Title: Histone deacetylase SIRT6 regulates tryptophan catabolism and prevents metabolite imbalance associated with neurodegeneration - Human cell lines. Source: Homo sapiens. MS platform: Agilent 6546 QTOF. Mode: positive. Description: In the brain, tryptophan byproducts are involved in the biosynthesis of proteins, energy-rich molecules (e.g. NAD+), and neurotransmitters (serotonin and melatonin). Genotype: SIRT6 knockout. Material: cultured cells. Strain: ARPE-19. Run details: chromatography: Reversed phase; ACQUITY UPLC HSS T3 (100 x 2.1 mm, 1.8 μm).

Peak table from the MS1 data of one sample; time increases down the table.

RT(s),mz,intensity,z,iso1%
479,905.643,4.1e4,-,-
479,705.223,4.0e4,-,-
479,664.473,4.0e4,3,87
479,705.056,3.8e4,3,65
479,996.107,3.7e4,-,-
479,846.164,3.7e4,-,-
479,715.059,3.6e4,-,-
479,939.960,3.2e4,-,-
479,767.162,3.1e4,1,45
479,939.737,3.1e4,3,106
479,768.969,3.1e4,-,-
479,659.747,2.9e4,-,-
479,906.461,2.8e4,-,-
479,857.068,2.8e4,-,-
479,659.671,2.7e4,-,-
479,940.183,2.6e4,-,-
479,845.764,2.5e4,2,131
479,712.437,2.4e4,-,-
479,905.550,2.1e4,-,-
479,857.971,2.1e4,-,-
479,704.972,2.0e4,3,198
479,664.407,2.0e4,-,-
479,832.255,2.0e4,-,-
480,905.916,1.1e5,-,-
480,766.930,1.0e5,-,-
480,830.757,1.0e5,-,-
480,996.607,9.1e4,-,-
480,996.307,8.5e4,2,63
480,905.733,7.5e4,-,-
480,996.205,6.5e4,2,125
480,906.280,6.2e4,-,-
480,767.084,5.2e4,1,22
480,845.864,3.7e4,-,-
480,996.907,3.6e4,-,-
480,766.391,3.0e4,-,-
480,997.006,2.6e4,-,-
480,344.253,2.5e4,-,-
480,664.875,2.4e4,-,-
480,831.091,2.3e4,-,-
481,761.192,1.0e5,-,-
481,267.119,4.3e4,-,-
481,789.344,3.1e4,-,-
481,790.409,2.9e4,-,-
482,845.082,1.5e5,-,-
482,910.164,1.5e5,-,-
482,788.944,1.4e5,-,-
482,845.368,1.4e5,-,-
482,788.877,1.3e5,-,-
482,910.242,1.3e5,-,-
482,789.011,1.3e5,-,-
482,910.010,1.3e5,-,-
482,845.440,1.1e5,-,-
482,788.810,1.1e5,3,83
482,910.319,1.1e5,-,-
482,845.010,1.0e5,2,80
482,910.395,9.9e4,-,-
482,985.844,9.5e4,-,-
482,909.936,9.2e4,-,-
482,739.698,8.6e4,-,-
482,669.352,8.0e4,-,-
482,985.761,7.7e4,3,91
482,739.636,7.4e4,-,-
482,910.473,7.2e4,-,-
482,844.939,6.7e4,-,-
482,739.824,6.2e4,-,-
482,789.212,6.1e4,1,43
482,985.676,5.6e4,3,145
482,910.554,5.5e4,-,-
482,739.510,5.4e4,2,46
482,788.677,5.2e4,-,-
482,909.856,5.0e4,-,-
482,739.886,5.0e4,-,-
482,696.246,4.5e4,-,-
482,789.278,4.3e4,1,58
482,845.656,3.9e4,1,79
482,846.795,3.9e4,-,-
482,911.859,3.6e4,-,-
482,846.723,3.5e4,-,-
482,911.692,3.5e4,-,-
482,844.867,3.4e4,-,-
482,696.305,3.4e4,-,-
482,951.005,3.3e4,-,-
482,846.867,3.3e4,-,-
482,950.886,3.3e4,-,-
482,951.063,3.1e4,-,-
482,950.945,3.1e4,-,-
482,985.593,3.1e4,3,263
482,696.364,3.0e4,-,-
482,846.939,3.0e4,-,-
482,932.557,2.9e4,-,-
482,790.476,2.8e4,-,-
482,790.343,2.8e4,-,-
482,912.004,2.7e4,-,-
482,909.778,2.7e4,-,-
482,951.122,2.7e4,-,-
482,950.827,2.6e4,-,-
482,790.543,2.5e4,-,-
482,696.423,2.4e4,-,-
482,847.009,2.3e4,-,-
482,951.181,2.3e4,-,-
